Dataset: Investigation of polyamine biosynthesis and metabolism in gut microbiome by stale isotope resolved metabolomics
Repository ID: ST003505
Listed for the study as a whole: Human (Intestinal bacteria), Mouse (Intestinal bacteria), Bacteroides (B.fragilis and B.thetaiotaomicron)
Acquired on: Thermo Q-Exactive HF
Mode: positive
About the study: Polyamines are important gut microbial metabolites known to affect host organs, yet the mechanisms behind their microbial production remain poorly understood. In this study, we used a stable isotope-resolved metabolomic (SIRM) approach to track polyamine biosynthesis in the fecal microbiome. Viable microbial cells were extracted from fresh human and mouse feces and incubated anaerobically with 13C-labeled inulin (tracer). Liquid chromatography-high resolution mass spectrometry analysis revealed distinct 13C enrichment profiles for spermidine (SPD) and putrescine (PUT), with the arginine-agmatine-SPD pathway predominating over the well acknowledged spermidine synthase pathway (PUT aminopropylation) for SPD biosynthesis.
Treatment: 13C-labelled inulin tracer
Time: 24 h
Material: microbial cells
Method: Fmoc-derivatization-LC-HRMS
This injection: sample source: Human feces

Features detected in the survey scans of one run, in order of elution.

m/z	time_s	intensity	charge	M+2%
132.0654	422	6.7e5	-	-
337.2002	422	5.5e5	-	-
149.0959	422	1.6e6	1	-
133.1010	422	1.5e6	1	-
150.0759	422	1.2e6	-	-
455.1804	422	5.6e5	-	-
332.3151	422	5.1e5	-	-
153.0908	422	2.5e6	1	-
127.0754	422	1.2e6	1	-
372.2374	422	1.2e6	1	-
731.3963	422	1.0e6	-	-
350.1356	422	5.3e5	-	-
87.0445	423	2.2e6	-	-
139.1115	423	1.7e6	-	-
111.0806	423	1.1e6	-	-
125.0961	423	8.1e5	-	-
129.1274	423	8.0e5	-	-
85.0653	423	1.0e6	1	-
149.0447	423	6.8e5	-	-
106.0865	424	1.2e6	-	-
135.0803	424	5.2e5	-	-
284.1279	424	1.0e6	1	-
87.0445	424	2.6e6	-	-
400.2687	424	2.3e6	1	5
150.0395	424	2.1e6	-	-
377.1927	424	1.8e6	1	-
102.1280	424	1.8e6	-	-
130.1541	424	1.4e6	-	-
329.1206	424	7.4e5	-	-
350.0991	424	6.2e5	1	-
371.2059	424	5.6e5	1	-
324.1223	424	5.4e5	-	-
393.1667	424	5.1e5	1	-
422.2066	425	1.0e6	1	-
147.0802	425	6.3e5	-	-
129.0910	425	6.0e5	-	-
130.1988	425	5.2e5	-	-
136.0214	425	1.7e6	-	-
437.1337	425	5.9e5	1	-
236.1408	425	5.4e5	-	-
